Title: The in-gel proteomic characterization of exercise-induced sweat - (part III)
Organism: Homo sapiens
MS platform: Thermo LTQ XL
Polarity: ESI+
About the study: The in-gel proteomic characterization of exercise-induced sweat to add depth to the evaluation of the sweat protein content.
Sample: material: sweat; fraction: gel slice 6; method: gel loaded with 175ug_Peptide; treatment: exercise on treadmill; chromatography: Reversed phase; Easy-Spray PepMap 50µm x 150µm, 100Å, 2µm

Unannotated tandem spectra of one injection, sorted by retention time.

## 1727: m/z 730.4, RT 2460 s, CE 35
{"mzs": [242.1,243.2,356.2,375.3,466.1,484.3,488.4,547.5,565.4,583.4,601.3,635.9,708.3,711.8,712.5,713.5,720.8,721.5],
 "intensities": [10.7,4.1,5.0,11.1,3.6,17.6,10.1,10.1,70.1,68.7,4.5,3.5,4.9,20.9,100.0,4.2,3.8,6.1]}

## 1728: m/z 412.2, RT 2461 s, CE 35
{"mzs": [136.0,187.2,249.2,265.0,277.1,283.2,299.2,311.0,365.2,366.2,367.2,368.2,369.3,384.2,393.2,394.2,395.2,403.0],
 "intensities": [11.5,2.1,1.7,93.9,100.0,4.5,2.2,12.1,3.1,2.7,4.8,7.5,1.9,2.8,4.6,12.8,4.1,2.2]}

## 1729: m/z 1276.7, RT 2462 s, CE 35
{"mzs": [623.5,648.4,676.4,874.6,919.6,966.6,1030.6,1048.7,1081.8,1085.7,1101.7,1111.7,1129.6,1147.7,1178.8,1214.7,1232.8,1258.7],
 "intensities": [20.5,5.3,12.6,5.7,5.7,7.8,72.3,5.5,22.3,5.4,100.0,17.2,34.0,69.1,14.8,6.8,42.7,60.1]}

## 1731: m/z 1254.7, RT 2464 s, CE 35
{"mzs": [552.2,586.2,620.2,636.2,699.4,722.3,749.3,766.9,767.6,835.4,852.5,862.4,880.3,1008.5,1079.6,1089.6,1107.7,1236.7],
 "intensities": [2.1,3.6,2.6,4.1,5.3,2.6,15.6,3.5,7.6,2.4,2.0,19.3,13.1,7.8,2.5,23.9,100.0,7.3]}

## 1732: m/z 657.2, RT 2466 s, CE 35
{"mzs": [488.2,534.9,537.0,541.7,542.8,551.1,562.9,584.4,612.3,626.8,628.2,634.0,635.8,638.4,639.2,640.3,647.5,648.8],
 "intensities": [18.8,14.6,40.5,17.4,16.3,14.7,34.5,21.0,22.3,22.2,27.3,14.0,70.9,75.7,100.0,19.3,57.7,28.9]}

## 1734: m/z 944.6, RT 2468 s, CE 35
{"mzs": [344.0,375.3,429.1,439.2,457.2,488.3,542.3,552.2,570.4,698.3,779.6,796.9,797.6,829.6,923.4,925.3,926.4,932.6],
 "intensities": [3.8,4.3,3.1,8.4,12.4,3.1,4.2,17.2,14.8,9.7,26.0,5.7,100.0,6.7,7.9,3.4,14.6,3.6]}

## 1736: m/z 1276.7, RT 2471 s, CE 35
{"mzs": [623.4,648.4,676.4,865.6,874.6,966.6,1030.6,1048.7,1085.6,1101.7,1111.7,1129.6,1147.7,1214.7,1232.7,1241.7,1258.0,1258.7],
 "intensities": [26.0,5.9,14.7,5.4,5.8,8.5,77.4,5.7,5.4,100.0,18.5,38.4,80.8,8.5,50.8,5.2,13.0,56.5]}

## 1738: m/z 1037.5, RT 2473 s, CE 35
{"mzs": [339.2,571.3,614.4,664.3,699.4,711.5,716.2,728.4,809.6,810.5,827.4,856.4,873.6,874.5,891.4,909.5,1019.6,1020.6],
 "intensities": [11.6,30.8,16.4,21.4,45.6,28.5,14.5,24.8,19.6,46.6,13.2,11.6,19.7,29.3,56.3,26.5,64.0,100.0]}

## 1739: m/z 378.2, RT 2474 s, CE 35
{"mzs": [237.1,254.2,265.0,333.0,360.1],
 "intensities": [9.1,1.1,100.0,13.5,1.5]}

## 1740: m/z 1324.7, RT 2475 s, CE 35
{"mzs": [571.3,642.5,699.4,728.5,809.6,810.5,874.4,891.5,909.5,1019.7,1020.6,1037.5,1150.6,1160.6,1178.5,1289.7,1306.6,1307.6],
 "intensities": [7.7,3.8,16.6,5.8,4.3,10.0,4.2,12.1,3.8,10.0,17.4,100.0,10.4,5.8,6.2,3.8,21.8,28.3]}

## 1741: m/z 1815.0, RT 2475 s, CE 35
{"mzs": [699.4,728.4,810.5,891.4,1019.8,1020.6,1037.6,1038.6,1150.7,1237.6,1324.7,1437.7,1550.8,1770.8,1778.9,1779.8,1796.8,1797.8],
 "intensities": [9.0,4.0,6.7,7.9,9.0,14.8,100.0,9.8,5.3,6.7,13.6,5.8,8.0,12.1,5.8,6.3,14.9,18.9]}

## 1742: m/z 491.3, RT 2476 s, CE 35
{"mzs": [199.1,215.1,237.1,249.2,265.1,277.1,333.1,345.3,360.2,378.1,390.1,445.3,446.3,447.2,462.6,463.2,473.2],
 "intensities": [1.2,2.3,1.5,1.2,7.7,3.5,3.3,1.1,9.8,100.0,1.8,2.3,4.4,1.7,5.8,45.3,25.8]}

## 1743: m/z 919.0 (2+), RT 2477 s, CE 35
{"mzs": [721.5,730.7,772.6,787.2,800.5,897.3,901.3,1037.6,1042.6,1059.6,1060.6,1172.7,1259.7,1260.8,1346.7,1347.8,1459.8,1527.8],
 "intensities": [8.6,14.7,8.6,23.9,13.5,21.9,12.2,19.6,12.8,100.0,39.9,11.9,19.0,10.3,51.1,26.5,11.6,10.5]}

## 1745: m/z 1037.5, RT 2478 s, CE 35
{"mzs": [339.2,571.4,614.4,664.3,699.4,711.4,716.2,728.4,809.4,810.4,856.4,873.7,874.5,891.4,909.4,950.5,1019.5,1020.5],
 "intensities": [11.7,29.3,16.6,23.3,42.2,28.5,14.6,25.1,13.7,44.1,11.0,19.4,26.8,56.0,23.8,10.9,65.3,100.0]}

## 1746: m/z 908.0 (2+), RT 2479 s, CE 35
{"mzs": [560.2,571.4,629.3,647.4,665.3,673.2,699.4,742.4,760.4,761.4,778.4,890.7,1037.6,1038.6,1150.6,1237.6,1324.7,1325.7],
 "intensities": [5.1,3.6,4.0,5.5,3.9,6.4,7.5,10.8,25.0,5.1,10.8,4.0,100.0,33.5,6.9,6.1,12.7,4.9]}

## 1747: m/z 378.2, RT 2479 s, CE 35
{"mzs": [237.1,254.2,265.0,333.1,360.1],
 "intensities": [8.3,1.1,100.0,13.4,1.5]}

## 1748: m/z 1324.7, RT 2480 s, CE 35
{"mzs": [571.4,614.4,699.4,711.3,728.5,809.6,810.4,874.4,891.4,1019.5,1020.5,1037.6,1150.6,1160.6,1178.5,1306.1,1306.7,1307.6],
 "intensities": [7.7,3.8,17.5,3.8,5.9,3.8,10.4,4.6,11.1,9.0,18.2,100.0,11.1,6.4,7.0,4.1,17.0,27.2]}

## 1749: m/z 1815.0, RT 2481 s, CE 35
{"mzs": [699.4,728.3,810.5,891.5,1019.5,1020.5,1037.6,1038.6,1150.5,1237.6,1324.7,1437.8,1550.8,1770.9,1778.9,1779.9,1796.9,1797.9],
 "intensities": [8.3,4.5,6.0,7.6,5.7,19.7,100.0,10.9,6.7,6.6,15.7,5.8,7.2,10.9,5.7,6.1,16.4,18.3]}

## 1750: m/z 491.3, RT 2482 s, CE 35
{"mzs": [215.1,237.1,249.2,265.1,277.0,316.2,328.1,333.2,345.2,360.2,377.5,378.1,390.1,445.5,446.3,447.2,463.1,473.1],
 "intensities": [5.1,1.6,1.4,9.5,6.1,2.0,2.2,4.2,1.5,21.8,16.4,100.0,3.1,3.8,5.1,2.8,62.6,39.6]}

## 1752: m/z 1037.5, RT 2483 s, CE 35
{"mzs": [571.3,614.3,664.3,699.4,711.4,716.3,728.4,809.6,810.5,827.4,856.4,873.6,874.5,891.4,909.5,1002.6,1019.6,1020.6],
 "intensities": [27.9,20.0,23.1,43.0,25.5,13.2,24.1,18.2,43.2,10.7,11.1,20.2,22.7,53.8,23.7,11.3,59.3,100.0]}

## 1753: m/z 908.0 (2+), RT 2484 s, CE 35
{"mzs": [560.1,629.2,647.2,665.3,673.3,699.4,742.3,743.4,760.3,761.4,778.3,890.8,1037.6,1038.6,1150.6,1237.7,1324.6,1325.7],
 "intensities": [5.6,5.0,7.2,4.0,6.1,7.8,13.0,4.5,27.9,6.5,13.1,4.7,100.0,40.8,7.3,7.1,11.9,7.7]}

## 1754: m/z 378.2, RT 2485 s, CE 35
{"mzs": [237.1,254.2,264.4,265.0,333.0,360.1],
 "intensities": [10.2,1.2,6.6,100.0,15.0,1.8]}

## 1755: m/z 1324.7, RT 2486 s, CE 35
{"mzs": [571.3,664.4,699.4,711.5,728.5,809.6,810.4,874.4,883.4,891.4,1019.8,1020.6,1037.6,1150.6,1160.5,1178.6,1306.7,1307.6],
 "intensities": [7.9,4.1,16.7,3.5,4.5,4.5,9.9,4.6,3.6,10.3,9.4,16.6,100.0,11.4,6.5,5.1,21.0,24.5]}

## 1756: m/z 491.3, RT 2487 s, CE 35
{"mzs": [199.1,215.2,237.1,265.0,277.1,333.3,360.1,378.1,390.1,445.2,446.2,447.2,462.7,463.3,473.1],
 "intensities": [1.0,2.5,1.5,8.0,3.3,3.1,10.0,100.0,1.9,2.3,4.2,1.9,8.2,44.1,27.7]}

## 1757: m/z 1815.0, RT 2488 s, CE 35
{"mzs": [699.4,810.4,891.5,909.4,1019.5,1020.5,1037.6,1038.6,1150.7,1237.7,1324.7,1437.7,1550.7,1770.9,1778.8,1779.8,1796.9,1797.9],
 "intensities": [7.0,7.7,7.6,4.1,7.1,17.0,100.0,10.6,7.0,7.3,16.0,6.5,7.8,10.8,5.3,6.6,16.7,19.5]}

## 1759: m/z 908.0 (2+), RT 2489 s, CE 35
{"mzs": [560.1,647.3,665.4,673.2,699.4,742.3,760.3,761.4,778.4,890.6,1037.0,1037.6,1038.6,1150.6,1151.6,1237.7,1324.7,1325.7],
 "intensities": [6.3,7.3,4.3,6.6,8.1,13.2,28.5,7.4,13.6,4.6,6.6,100.0,41.3,7.6,4.4,6.9,12.2,6.6]}

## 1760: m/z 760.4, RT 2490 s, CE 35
{"mzs": [314.4,384.3,429.2,446.9,516.1,534.2,542.4,560.2,611.2,629.0,647.3,673.2,715.4,724.5,732.3,741.5,742.4,743.4],
 "intensities": [5.7,7.8,17.7,28.2,6.2,9.4,5.6,41.6,5.7,21.2,30.3,44.3,8.6,19.5,14.8,22.0,100.0,9.6]}

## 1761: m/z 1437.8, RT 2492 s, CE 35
{"mzs": [571.4,699.4,711.3,728.5,810.5,891.4,909.4,1019.6,1020.6,1037.5,1150.7,1237.6,1273.7,1291.7,1401.7,1402.7,1419.7,1420.7],
 "intensities": [4.5,14.4,3.6,5.2,8.4,8.8,4.1,6.7,17.4,100.0,8.0,12.0,3.8,3.5,4.9,4.8,21.1,22.6]}

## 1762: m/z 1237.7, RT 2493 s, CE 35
{"mzs": [571.4,649.5,664.3,699.4,728.5,809.6,810.5,874.4,891.5,909.5,1019.5,1020.6,1037.5,1073.6,1090.7,1091.5,1219.6,1220.6],
 "intensities": [6.2,3.9,3.6,11.0,4.9,3.4,7.3,4.2,10.1,3.6,6.5,17.7,100.0,7.0,3.3,4.1,10.3,15.4]}

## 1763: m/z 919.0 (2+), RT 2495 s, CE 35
{"mzs": [730.5,772.5,787.0,787.7,800.5,897.3,901.4,1037.6,1042.6,1059.6,1060.6,1172.7,1259.7,1260.8,1346.8,1347.8,1459.8,1527.8],
 "intensities": [10.4,10.0,13.3,9.4,13.3,22.4,15.1,19.7,12.1,100.0,43.5,13.8,18.4,9.7,51.8,29.3,12.5,9.8]}

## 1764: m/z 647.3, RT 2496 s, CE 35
{"mzs": [421.0,516.1,517.0,533.4,534.2,543.2,560.1,564.3,565.0,582.7,602.4,612.0,619.1,625.1,628.6,629.3,630.3,638.1],
 "intensities": [10.7,21.0,12.9,14.7,100.0,10.8,28.7,26.2,15.0,30.7,10.9,21.2,12.9,13.1,14.7,80.3,47.6,27.1]}

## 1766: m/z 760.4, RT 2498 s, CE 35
{"mzs": [314.3,384.2,429.2,446.9,534.1,560.1,629.3,647.3,673.2,714.5,715.5,716.5,724.2,725.2,732.4,741.6,742.5,743.5],
 "intensities": [8.0,14.4,19.8,29.6,9.2,40.7,19.2,31.9,46.4,7.3,11.2,10.1,24.8,11.5,8.5,44.7,100.0,17.6]}

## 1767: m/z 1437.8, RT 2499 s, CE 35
{"mzs": [571.4,649.3,699.4,711.4,728.6,810.4,891.4,1019.8,1020.6,1037.6,1150.6,1237.6,1273.5,1291.7,1324.6,1401.7,1419.7,1420.7],
 "intensities": [4.5,4.0,14.7,3.9,3.7,9.9,9.3,8.9,17.1,100.0,6.9,11.4,4.8,4.0,4.3,5.6,20.7,22.7]}

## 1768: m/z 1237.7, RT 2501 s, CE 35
{"mzs": [571.5,649.4,664.4,699.4,711.2,728.4,810.5,874.5,891.4,909.5,1019.5,1020.5,1037.6,1073.5,1090.8,1091.6,1219.7,1220.6],
 "intensities": [4.8,3.6,3.1,11.6,3.5,4.6,7.6,3.3,9.6,3.5,6.9,16.9,100.0,6.6,3.9,4.9,9.4,16.5]}

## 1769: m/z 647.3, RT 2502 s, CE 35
{"mzs": [516.1,523.9,524.8,534.2,542.5,559.5,560.4,564.4,565.3,582.6,603.1,611.7,624.9,625.7,629.3,630.4,638.0,639.1],
 "intensities": [18.2,26.2,25.9,50.1,19.8,35.6,26.7,70.0,45.9,80.7,21.2,23.8,20.8,18.3,94.1,72.4,100.0,19.3]}

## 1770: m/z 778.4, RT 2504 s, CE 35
{"mzs": [514.4,564.4,578.2,629.1,647.5,657.8,665.3,683.9,684.8,724.3,733.2,741.1,742.3,748.8,750.6,759.5,760.4,761.3],
 "intensities": [11.2,9.1,7.9,8.8,9.6,8.6,12.8,9.0,8.2,9.6,9.9,8.9,35.0,7.9,12.0,28.8,100.0,23.4]}

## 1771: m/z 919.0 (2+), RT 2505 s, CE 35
{"mzs": [730.4,772.6,787.2,800.5,896.9,897.7,901.4,931.5,1037.5,1042.6,1059.6,1060.6,1172.7,1259.8,1260.8,1346.7,1347.8,1459.8],
 "intensities": [10.0,8.7,22.2,13.6,14.2,12.8,19.3,8.6,18.6,11.9,100.0,39.7,13.0,19.2,9.5,49.8,24.6,11.2]}

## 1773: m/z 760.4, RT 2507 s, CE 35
{"mzs": [384.3,429.1,447.0,533.9,560.2,611.4,629.1,646.8,647.5,673.3,715.4,716.3,724.4,725.3,732.4,741.4,742.3,743.4],
 "intensities": [7.3,12.6,17.7,5.6,30.5,5.3,13.3,6.3,22.5,23.9,13.5,6.0,16.6,12.7,9.1,21.5,100.0,13.0]}

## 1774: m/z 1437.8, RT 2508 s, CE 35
{"mzs": [571.4,699.3,728.4,810.5,891.5,909.4,1019.7,1020.6,1037.5,1150.8,1237.6,1273.6,1291.6,1324.7,1401.7,1419.1,1419.8,1420.8],
 "intensities": [3.9,14.2,4.9,9.1,8.9,4.3,8.5,15.7,100.0,5.4,9.8,4.4,3.9,4.3,4.1,4.8,20.5,21.5]}

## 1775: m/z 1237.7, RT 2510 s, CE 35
{"mzs": [571.4,614.2,649.4,664.4,699.4,728.4,810.4,874.5,891.4,909.5,1019.6,1020.6,1037.6,1073.4,1090.7,1091.6,1219.8,1220.8],
 "intensities": [6.7,3.5,3.0,3.2,11.4,5.3,7.6,4.4,9.7,3.7,9.1,15.8,100.0,7.1,3.1,4.8,11.3,15.6]}

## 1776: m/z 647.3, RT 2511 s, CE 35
{"mzs": [523.9,524.5,533.3,559.5,564.3,564.9,573.5,582.5,583.4,602.7,604.2,611.7,625.0,629.1,629.9,630.6,637.9,638.9],
 "intensities": [31.3,23.0,24.1,33.8,55.6,38.5,33.2,92.9,26.4,19.1,20.6,17.3,45.6,100.0,30.0,22.3,96.3,30.7]}

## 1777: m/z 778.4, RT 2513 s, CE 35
{"mzs": [552.3,631.4,648.8,655.8,656.8,683.8,684.9,732.5,733.4,742.3,743.0,749.5,750.6,757.9,759.4,760.4,761.4,769.0],
 "intensities": [11.2,9.2,9.5,8.2,8.7,22.4,12.4,7.8,7.7,15.5,10.3,12.0,10.0,10.0,31.2,100.0,22.4,14.3]}

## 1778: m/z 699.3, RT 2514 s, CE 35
{"mzs": [310.1,362.2,389.1,390.1,406.2,407.3,424.2,491.1,508.3,525.2,535.3,536.2,553.3,554.3,571.4,664.5,681.3,682.4],
 "intensities": [48.9,21.9,42.8,23.6,24.8,40.7,49.5,50.7,99.1,36.8,26.9,95.8,100.0,42.5,58.4,56.7,69.2,84.0]}

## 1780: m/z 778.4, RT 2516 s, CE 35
{"mzs": [560.4,641.3,642.2,643.2,647.3,664.7,673.5,683.9,684.9,732.6,733.7,734.8,742.2,747.8,758.8,759.6,760.6,761.7],
 "intensities": [12.4,10.3,11.7,9.7,12.8,8.5,8.4,11.0,8.5,10.9,8.7,9.0,13.6,12.1,10.5,35.3,100.0,11.2]}

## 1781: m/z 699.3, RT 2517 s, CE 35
{"mzs": [310.2,344.0,389.0,406.0,407.2,424.3,491.1,508.2,525.2,535.1,536.2,553.2,554.4,571.3,664.4,680.5,681.3,682.3],
 "intensities": [33.8,20.1,44.0,19.6,40.9,55.7,54.0,91.5,26.1,17.8,89.3,100.0,52.8,55.8,58.3,21.2,72.4,80.8]}

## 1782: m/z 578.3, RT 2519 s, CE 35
{"mzs": [201.1,237.1,265.0,314.2,360.2,378.1,390.0,429.1,447.0,465.1,532.3,533.3,534.3,541.6,542.3,550.2,559.7,560.3],
 "intensities": [6.7,6.7,11.9,27.0,9.9,11.8,9.1,5.7,34.0,57.1,6.3,10.4,11.3,8.8,76.5,30.6,30.0,100.0]}

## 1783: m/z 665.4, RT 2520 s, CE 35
{"mzs": [536.3,537.3,552.2,570.9,605.4,626.1,628.9,629.5,634.8,636.8,637.5,643.0,643.9,646.3,647.3,648.3,656.0,656.9],
 "intensities": [17.1,15.0,11.2,18.4,12.6,10.7,17.0,36.7,30.6,10.4,18.3,21.5,18.0,33.3,100.0,27.2,28.0,14.9]}

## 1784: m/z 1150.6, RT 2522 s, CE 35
{"mzs": [571.3,614.3,664.4,699.4,711.4,809.6,810.5,827.4,841.5,940.6,987.5,1004.5,1022.6,1037.6,1115.6,1131.7,1132.6,1133.6],
 "intensities": [16.5,12.1,12.4,34.8,11.3,19.1,34.0,14.8,23.7,25.8,17.9,31.0,17.2,37.3,10.8,10.9,76.8,100.0]}

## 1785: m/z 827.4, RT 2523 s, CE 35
{"mzs": [501.2,663.8,664.4,681.5,791.6,792.4,793.4,808.2,809.5,810.4],
 "intensities": [1.1,1.1,4.3,1.3,1.5,1.6,1.9,1.3,41.3,100.0]}

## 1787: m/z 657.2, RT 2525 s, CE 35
{"mzs": [204.0,274.1,292.0,366.1,626.7,636.0,638.5,639.4,648.9],
 "intensities": [33.4,12.1,11.7,100.0,2.2,1.8,2.8,4.2,2.5]}

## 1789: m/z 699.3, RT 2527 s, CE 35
{"mzs": [261.9,310.2,362.2,389.0,406.1,407.2,424.2,491.1,508.1,525.2,535.2,536.2,553.2,554.4,571.3,664.4,681.5,682.4],
 "intensities": [28.4,35.4,17.2,42.3,17.6,41.9,52.6,47.9,90.9,21.5,17.3,84.3,100.0,44.3,64.6,49.9,45.0,63.2]}

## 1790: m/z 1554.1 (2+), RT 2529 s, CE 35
{"mzs": [657.2,1021.6,1038.6,1039.6,1040.6,1152.9,1254.4,1327.4,1335.4,1407.7,1408.4,1412.5,1535.8,1536.9,1579.7,1615.7,1725.5,1761.8],
 "intensities": [10.7,8.9,14.7,20.9,17.8,9.9,10.5,22.4,23.7,10.3,60.8,10.0,21.9,18.0,9.2,100.0,10.9,62.3]}

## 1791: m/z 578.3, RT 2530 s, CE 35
{"mzs": [201.1,229.1,237.1,264.9,314.3,360.3,378.1,429.0,447.1,449.0,465.1,533.5,534.4,542.3,550.3,559.5,560.4,561.2],
 "intensities": [22.8,17.3,20.5,41.0,60.2,22.5,38.7,8.7,17.7,10.0,33.8,16.6,27.7,60.6,26.1,20.9,100.0,9.4]}

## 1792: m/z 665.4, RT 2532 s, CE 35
{"mzs": [401.3,516.1,533.6,534.2,551.5,552.2,560.4,601.5,611.2,612.3,619.3,620.4,629.2,630.3,636.7,637.4,646.6,647.3],
 "intensities": [3.4,7.3,3.3,16.1,3.0,8.6,3.2,2.8,7.4,4.5,4.0,4.9,76.8,4.9,3.0,7.7,10.8,100.0]}

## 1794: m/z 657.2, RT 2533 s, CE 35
{"mzs": [186.0,204.1,274.2,291.5,292.2,366.1,453.9,639.1],
 "intensities": [1.6,34.3,11.8,2.1,10.3,100.0,3.0,1.8]}

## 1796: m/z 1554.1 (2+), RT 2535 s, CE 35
{"mzs": [657.1,1022.5,1023.5,1038.6,1039.6,1040.7,1153.0,1254.5,1327.4,1335.4,1408.0,1408.6,1481.1,1535.8,1536.7,1615.8,1761.3,1761.9],
 "intensities": [8.6,8.6,8.9,11.5,42.9,34.9,11.2,9.4,16.8,30.6,12.8,56.0,16.8,21.1,23.7,100.0,11.2,51.4]}

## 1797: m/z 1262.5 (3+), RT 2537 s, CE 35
{"mzs": [735.4,915.4,1120.5,1190.8,1200.5,1218.5,1219.7,1234.4,1244.6,1338.1,1339.0,1346.7,1419.6,1420.2,1550.4,1565.4,1602.2,1748.0],
 "intensities": [12.0,10.6,10.0,16.6,10.3,44.7,18.2,15.4,23.6,11.0,12.4,13.2,39.6,51.1,12.1,100.0,11.8,22.0]}

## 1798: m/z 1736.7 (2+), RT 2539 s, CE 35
{"mzs": [657.0,1055.2,1254.4,1327.4,1335.6,1408.4,1412.6,1470.5,1510.0,1518.0,1554.1,1579.7,1582.2,1591.0,1615.7,1761.7,1818.9,1964.7],
 "intensities": [11.4,8.4,14.1,18.8,15.2,35.4,8.7,8.9,12.4,28.3,11.7,12.2,6.9,97.1,100.0,48.1,8.7,8.4]}

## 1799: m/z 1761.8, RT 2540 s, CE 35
{"mzs": [783.5,903.5,1049.6,1050.6,1395.7,1412.7,1495.7,1496.8,1571.7,1597.7,1598.7,1615.1,1615.7,1616.8,1717.8,1718.9,1743.9,1744.8],
 "intensities": [3.9,17.8,32.3,5.6,9.2,6.6,26.2,8.5,7.2,6.4,3.9,5.7,100.0,31.3,17.9,7.3,8.9,3.5]}

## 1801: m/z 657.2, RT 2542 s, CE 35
{"mzs": [186.1,204.0,274.0,292.0,366.1,436.3,454.0,638.2,639.1],
 "intensities": [1.2,32.9,12.3,10.3,100.0,1.2,2.3,1.0,2.8]}

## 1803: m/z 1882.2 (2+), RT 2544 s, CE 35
{"mzs": [657.3,1055.1,1225.9,1254.6,1327.4,1335.5,1408.5,1412.6,1420.5,1517.9,1554.0,1591.0,1615.1,1615.8,1663.4,1736.6,1761.8,1818.8],
 "intensities": [8.3,3.3,4.0,9.7,5.8,8.9,15.9,3.1,3.6,9.8,5.2,51.7,7.6,33.1,8.4,100.0,53.7,5.3]}

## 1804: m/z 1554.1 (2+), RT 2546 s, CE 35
{"mzs": [657.0,1038.6,1039.6,1040.5,1153.0,1327.7,1335.4,1407.5,1408.4,1412.7,1473.1,1481.0,1535.8,1536.8,1615.1,1615.7,1761.7,1818.8],
 "intensities": [11.0,13.7,21.3,19.1,11.8,18.4,29.2,9.4,71.9,7.8,11.2,10.0,16.9,17.7,10.3,100.0,81.2,7.9]}

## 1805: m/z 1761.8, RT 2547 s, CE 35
{"mzs": [783.5,903.4,1031.4,1049.5,1395.0,1395.7,1412.6,1451.6,1495.0,1495.7,1571.8,1597.7,1615.0,1615.8,1717.6,1725.7,1743.2,1743.8],
 "intensities": [4.6,19.0,2.2,31.7,2.8,7.8,7.2,2.7,4.9,24.5,7.1,7.4,13.8,100.0,21.8,3.0,2.2,10.0]}

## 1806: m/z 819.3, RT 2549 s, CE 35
{"mzs": [274.1,292.1,366.2,527.6,528.3,605.4,657.1,709.5,733.4,755.1,783.1,789.4,797.0,800.6,801.4,802.1,809.8,810.8],
 "intensities": [11.3,14.8,100.0,14.9,51.2,10.4,69.1,12.0,13.9,60.8,10.5,14.5,13.0,51.9,65.3,12.2,30.4,11.6]}

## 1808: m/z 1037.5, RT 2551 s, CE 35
{"mzs": [536.1,571.4,614.3,664.3,682.5,699.4,711.5,716.2,728.4,809.6,810.5,873.4,874.4,891.5,909.4,950.6,1019.5,1020.5],
 "intensities": [10.2,24.9,13.0,15.2,10.0,34.5,23.5,13.9,21.0,17.0,37.9,11.6,32.3,43.9,20.3,10.2,55.1,100.0]}

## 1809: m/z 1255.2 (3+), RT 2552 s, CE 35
{"mzs": [552.2,636.3,699.3,749.3,750.4,767.4,862.4,863.4,880.4,881.4,1008.5,1009.5,1089.6,1090.6,1107.6,1108.6,1236.7,1237.7],
 "intensities": [4.3,4.6,7.4,15.2,5.2,11.6,23.1,7.2,12.1,6.4,10.2,4.1,21.3,11.2,100.0,44.8,7.3,4.1]}

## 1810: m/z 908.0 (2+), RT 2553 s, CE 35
{"mzs": [560.2,629.2,647.3,665.3,673.3,699.5,742.3,759.8,760.4,761.4,778.4,890.4,1037.6,1038.6,1150.7,1237.6,1324.7,1325.6],
 "intensities": [5.7,4.4,6.1,3.9,6.0,6.6,13.4,3.8,24.2,5.3,11.5,5.9,100.0,40.0,8.0,5.5,11.6,6.5]}

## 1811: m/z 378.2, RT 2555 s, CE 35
{"mzs": [237.1,254.2,265.0,333.0,360.2],
 "intensities": [8.7,1.2,100.0,14.8,2.2]}

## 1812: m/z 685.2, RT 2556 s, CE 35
{"mzs": [204.0,274.2,302.0,320.0,366.1,393.6,394.2,464.1,481.7,510.2,624.2,649.1,663.1,663.9,666.5,667.3,668.4,676.2],
 "intensities": [33.6,2.7,26.5,20.0,100.0,4.2,16.2,4.8,6.5,3.1,5.9,5.1,4.4,3.1,7.3,31.9,5.0,5.2]}

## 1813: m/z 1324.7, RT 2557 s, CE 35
{"mzs": [571.2,614.5,699.4,728.2,810.5,874.0,891.5,909.6,997.5,1019.7,1020.6,1037.5,1150.5,1160.7,1178.5,1294.7,1306.7,1307.7],
 "intensities": [7.2,4.5,18.3,5.0,9.7,5.5,12.2,5.1,4.8,5.7,18.1,100.0,11.3,6.5,5.2,7.4,19.2,32.5]}

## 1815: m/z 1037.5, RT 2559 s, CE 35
{"mzs": [339.3,571.4,614.4,664.3,699.4,711.4,716.4,728.5,809.6,810.5,856.6,873.4,874.4,891.4,909.4,1002.5,1019.5,1020.6],
 "intensities": [10.2,27.8,16.2,19.8,39.7,26.0,12.8,17.8,16.2,41.9,12.5,9.9,28.4,55.6,27.2,12.1,62.5,100.0]}

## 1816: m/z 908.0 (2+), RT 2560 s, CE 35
{"mzs": [560.2,571.3,629.3,647.3,665.3,673.3,699.4,742.3,760.3,761.4,778.4,890.5,1037.6,1038.6,1150.6,1237.6,1324.7,1325.7],
 "intensities": [5.4,3.4,3.9,6.3,4.3,5.8,7.2,14.2,28.7,4.9,13.2,5.4,100.0,36.8,6.5,5.4,12.0,5.8]}

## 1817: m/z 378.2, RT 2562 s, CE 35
{"mzs": [237.1,254.2,264.4,265.0,333.1,360.2],
 "intensities": [10.0,1.5,9.8,100.0,17.5,2.6]}

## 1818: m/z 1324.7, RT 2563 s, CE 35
{"mzs": [571.4,649.4,699.4,728.6,810.4,891.4,909.6,1019.4,1020.7,1037.6,1142.7,1150.7,1160.5,1178.5,1289.8,1306.0,1306.7,1307.7],
 "intensities": [9.1,5.0,25.6,6.8,13.0,9.2,4.3,7.2,22.8,100.0,6.0,15.4,7.9,9.0,4.7,6.5,19.8,29.9]}
